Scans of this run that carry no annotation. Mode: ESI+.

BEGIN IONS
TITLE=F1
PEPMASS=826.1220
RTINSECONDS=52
146.0592 29
188.0707 466
189.0738 51
205.0967 120
206.1013 31
540.0071 25
622.0295 999
623.0307 148
624.0425 25
END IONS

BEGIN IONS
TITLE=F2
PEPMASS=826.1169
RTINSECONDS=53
146.0601 32
188.0701 454
189.0721 62
205.0965 133
206.1020 21
540.0035 26
622.0287 999
623.0305 137
624.0326 20
END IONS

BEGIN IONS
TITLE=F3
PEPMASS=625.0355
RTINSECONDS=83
351.9581 22
393.9702 31
413.9746 27
455.9870 35
475.9925 40
477.9892 76
540.0056 158
541.0084 38
558.0182 49
622.0287 999
623.0317 303
END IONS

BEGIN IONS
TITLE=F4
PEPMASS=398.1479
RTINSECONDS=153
115.9617 63
220.9730 46
328.1255 165
356.1583 104
398.1489 999
END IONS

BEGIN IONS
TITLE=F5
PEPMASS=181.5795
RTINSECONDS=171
121.0317 382
122.0399 689
135.0119 349
147.0367 494
148.0203 505
148.0552 999
149.0645 245
150.0354 313
158.0399 206
163.0318 391
164.0362 228
164.0517 254
175.0313 475
175.0669 299
176.0154 631
176.0500 585
177.0208 511
177.0484 305
178.0285 281
END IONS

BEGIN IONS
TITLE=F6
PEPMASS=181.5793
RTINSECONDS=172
121.0319 431
122.0406 505
147.0338 210
148.0211 306
148.0550 999
149.0609 300
162.0345 262
163.0295 348
164.0490 224
165.0461 284
171.0561 301
174.0397 229
175.0294 355
175.0651 275
176.0111 541
176.0518 376
177.0187 323
177.0470 217
178.0290 300
180.0373 202
END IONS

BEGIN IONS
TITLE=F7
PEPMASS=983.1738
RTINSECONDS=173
318.1598 286
319.1617 48
362.1506 999
363.1540 215
364.1559 25
END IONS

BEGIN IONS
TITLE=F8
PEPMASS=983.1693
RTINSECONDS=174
318.1613 280
319.1648 40
362.1503 999
363.1535 177
364.1593 27
END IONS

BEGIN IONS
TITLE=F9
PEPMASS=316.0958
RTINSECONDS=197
88.0232 23
97.0786 26
100.0247 30
103.0325 22
111.0429 203
128.0835 21
131.0626 553
132.0689 38
139.0387 999
140.0449 78
170.9860 21
END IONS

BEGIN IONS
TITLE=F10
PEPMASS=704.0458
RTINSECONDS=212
644.0110 57
701.2670 22
701.3926 999
702.3970 480
END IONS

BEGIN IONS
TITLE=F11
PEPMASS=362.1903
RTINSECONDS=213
175.1121 40
185.0323 43
189.0419 47
205.0396 34
205.0820 51
219.0623 53
221.0664 51
233.0882 33
241.0953 45
247.0891 46
261.1033 999
262.1051 111
299.1359 39
316.1429 39
318.1614 344
319.1689 96
320.1670 47
344.1380 40
359.6779 44
END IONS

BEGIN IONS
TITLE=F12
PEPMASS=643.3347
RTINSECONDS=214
84.0494 53
184.0712 70
391.9240 55
482.0668 51
497.9840 55
643.3320 999
END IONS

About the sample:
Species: Homo sapiens
Mass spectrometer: maXis
Sample: material: plasma
Dataset: S aureus infection biomarkers
Accession: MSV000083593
